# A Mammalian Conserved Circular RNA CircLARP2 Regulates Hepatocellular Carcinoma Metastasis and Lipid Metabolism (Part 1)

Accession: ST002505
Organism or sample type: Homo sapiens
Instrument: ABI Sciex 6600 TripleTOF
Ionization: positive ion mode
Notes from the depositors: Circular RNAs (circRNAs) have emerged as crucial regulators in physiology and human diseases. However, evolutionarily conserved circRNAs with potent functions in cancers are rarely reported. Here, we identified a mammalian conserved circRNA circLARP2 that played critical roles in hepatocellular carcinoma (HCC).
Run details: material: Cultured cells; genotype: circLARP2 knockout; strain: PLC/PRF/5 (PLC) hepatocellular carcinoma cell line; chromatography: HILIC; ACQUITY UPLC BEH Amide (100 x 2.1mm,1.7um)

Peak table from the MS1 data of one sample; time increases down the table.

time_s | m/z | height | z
64 | 450.3776 | 3.4e6 | -
65 | 461.2285 | 5.8e6 | -
66 | 364.3315 | 8.5e6 | -
67 | 359.1817 | 6.1e6 | -
67 | 344.2786 | 3.6e6 | -
67 | 296.2548 | 1.7e7 | -
67 | 300.2888 | 1.6e7 | -
67 | 577.5071 | 1.2e7 | -
67 | 428.3331 | 1.2e7 | -
67 | 555.5254 | 8.7e6 | -
67 | 445.2547 | 6.3e6 | -
67 | 378.3200 | 5.6e6 | -
67 | 356.2552 | 4.6e6 | -
69 | 334.2942 | 2.8e7 | 1
69 | 212.2367 | 5.5e6 | -
70 | 214.2522 | 5.8e6 | -
70 | 258.2783 | 5.2e6 | -
70 | 217.9574 | 4.3e6 | -
70 | 291.2713 | 2.3e7 | -
70 | 244.2628 | 1.8e7 | 1
70 | 200.2367 | 5.4e6 | -
71 | 242.2472 | 4.7e6 | -
71 | 217.9546 | 2.3e6 | -
72 | 302.2680 | 2.4e6 | -
72 | 318.2396 | 6.2e6 | 1
72 | 278.2469 | 5.6e6 | -
72 | 294.2419 | 2.2e6 | -
73 | 286.3096 | 1.2e7 | 1
73 | 468.3309 | 2.2e6 | -
74 | 304.2988 | 1.5e7 | 1
74 | 363.2783 | 4.8e6 | 1
74 | 370.2940 | 2.7e6 | -
75 | 254.2471 | 2.5e7 | 1
76 | 272.2575 | 3.1e7 | 1
78 | 412.3383 | 1.6e7 | 1
78 | 434.3827 | 1.2e7 | 1
78 | 304.2838 | 6.6e6 | -
78 | 570.3175 | 2.4e6 | 1
79 | 368.3125 | 1.9e7 | 1
79 | 598.3342 | 4.9e6 | 1
